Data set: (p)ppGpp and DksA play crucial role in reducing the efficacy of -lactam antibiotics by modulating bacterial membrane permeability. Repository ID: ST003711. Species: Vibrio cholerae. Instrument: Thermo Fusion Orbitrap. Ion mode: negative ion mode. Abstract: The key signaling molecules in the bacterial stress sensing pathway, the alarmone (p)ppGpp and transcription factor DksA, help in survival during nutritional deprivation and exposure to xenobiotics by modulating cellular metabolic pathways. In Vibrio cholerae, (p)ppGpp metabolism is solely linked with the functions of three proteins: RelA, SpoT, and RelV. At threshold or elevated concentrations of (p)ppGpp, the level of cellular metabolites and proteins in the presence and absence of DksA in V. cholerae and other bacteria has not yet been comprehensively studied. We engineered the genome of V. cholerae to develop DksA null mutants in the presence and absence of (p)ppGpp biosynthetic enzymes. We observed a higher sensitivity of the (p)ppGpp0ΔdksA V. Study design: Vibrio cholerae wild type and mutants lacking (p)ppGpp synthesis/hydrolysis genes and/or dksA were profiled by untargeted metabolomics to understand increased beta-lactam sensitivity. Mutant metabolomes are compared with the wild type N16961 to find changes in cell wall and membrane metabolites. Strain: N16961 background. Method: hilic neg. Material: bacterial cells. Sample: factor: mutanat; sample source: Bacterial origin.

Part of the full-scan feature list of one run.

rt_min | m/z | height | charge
0.47 | 536.5280 | 6.0e3 | -
0.52 | 368.8568 | 6.2e3 | -
0.52 | 210.9627 | 6.0e3 | -
0.52 | 302.7462 | 5.3e3 | -
0.52 | 178.9429 | 4.8e3 | -
0.55 | 160.9113 | 8.0e3 | -
0.55 | 524.5447 | 5.4e3 | -
0.55 | 99.0086 | 5.2e3 | -
0.55 | 506.6042 | 4.6e3 | -
0.55 | 145.1139 | 4.5e3 | -
0.58 | 746.3450 | 4.8e3 | -
0.58 | 443.1997 | 4.4e3 | -
0.58 | 99.0450 | 4.4e3 | -
0.61 | 726.4520 | 5.6e3 | -
0.61 | 167.0712 | 5.0e3 | -
0.61 | 432.6716 | 4.7e3 | -
0.61 | 610.4601 | 4.6e3 | -
0.61 | 418.6560 | 4.4e3 | -
0.64 | 329.1528 | 6.3e3 | -
0.64 | 72.9429 | 4.9e3 | -
0.64 | 122.9257 | 4.6e3 | -
0.67 | 352.7940 | 5.4e3 | -
0.67 | 489.6614 | 5.2e3 | -
0.67 | 242.2208 | 5.2e3 | -
0.67 | 262.8480 | 4.5e3 | -
0.70 | 532.6961 | 5.3e3 | -
0.70 | 670.4148 | 5.1e3 | -
0.70 | 590.5656 | 5.0e3 | -
0.70 | 652.5198 | 4.9e3 | -
0.70 | 404.9526 | 4.8e3 | -
0.70 | 394.8595 | 4.7e3 | -
0.73 | 140.0237 | 5.5e3 | -
0.73 | 400.8440 | 5.4e3 | -
0.73 | 974.1324 | 5.1e3 | -
0.73 | 336.7804 | 4.6e3 | -
0.73 | 430.7685 | 4.6e3 | -
0.73 | 200.1737 | 4.4e3 | -
0.76 | 284.8063 | 6.3e3 | -
0.76 | 453.2286 | 4.7e3 | -
0.76 | 134.9444 | 4.5e3 | -
0.79 | 372.6896 | 6.7e3 | -
0.79 | 676.4338 | 5.2e3 | -
0.79 | 482.8078 | 5.1e3 | -
0.79 | 370.8152 | 4.7e3 | -
0.82 | 298.1013 | 3.6e4 | -
0.82 | 561.2332 | 2.8e4 | -
0.82 | 282.0700 | 2.2e4 | -
0.82 | 164.8393 | 1.3e4 | -
0.82 | 117.9285 | 1.3e4 | -
0.82 | 143.9155 | 1.2e4 | -
0.82 | 118.9181 | 8.3e3 | -
0.82 | 213.8798 | 6.7e3 | -
0.82 | 262.9763 | 5.5e3 | -
0.85 | 115.9205 | 1.0e4 | -
0.85 | 114.9339 | 7.9e3 | -
0.85 | 158.9390 | 5.6e3 | -
0.88 | 255.8223 | 4.7e4 | -
0.88 | 257.8194 | 4.4e4 | -
0.88 | 349.2420 | 3.8e4 | -
0.88 | 341.1797 | 2.7e4 | -
0.88 | 661.4397 | 2.1e4 | -
0.88 | 327.1641 | 2.1e4 | -
0.88 | 489.2779 | 1.4e4 | -
0.88 | 259.8164 | 1.3e4 | -
0.88 | 395.2630 | 1.2e4 | -
0.88 | 219.8456 | 4.5e3 | -
0.91 | 279.1640 | 3.8e4 | -
0.91 | 367.2314 | 2.9e4 | -
0.91 | 155.8656 | 2.1e4 | -
0.91 | 326.7509 | 1.8e4 | -
0.91 | 347.1515 | 1.1e4 | -
0.94 | 469.2845 | 4.7e4 | -
0.94 | 395.1302 | 3.4e4 | -
0.94 | 153.8685 | 3.0e4 | -
0.94 | 385.1015 | 2.5e4 | -
0.94 | 513.3105 | 1.8e4 | -
0.94 | 393.1721 | 1.8e4 | -
0.94 | 183.0116 | 1.6e4 | -
0.94 | 407.1875 | 1.5e4 | -
0.94 | 201.8022 | 1.3e4 | -
0.94 | 132.9001 | 9.4e3 | -
0.94 | 653.3026 | 9.0e3 | -
0.94 | 657.4494 | 6.2e3 | -
0.97 | 529.3055 | 2.9e4 | -
0.97 | 404.2195 | 2.6e4 | -
0.97 | 730.5037 | 2.3e4 | -
0.97 | 573.3320 | 1.7e4 | -
0.97 | 295.1375 | 1.5e4 | -
0.97 | 281.1431 | 1.4e4 | -
0.97 | 249.1498 | 1.2e4 | -
0.97 | 728.4886 | 1.2e4 | -
1.00 | 178.8804 | 3.7e4 | -
1.00 | 815.4488 | 3.3e4 | -
1.00 | 843.4806 | 2.8e4 | -
1.03 | 387.2673 | 4.1e4 | -
1.03 | 269.1315 | 3.2e4 | -
1.03 | 761.4976 | 2.3e4 | -
1.03 | 487.0654 | 2.0e4 | -
1.03 | 791.4043 | 1.9e4 | -
1.06 | 367.2259 | 4.4e4 | -
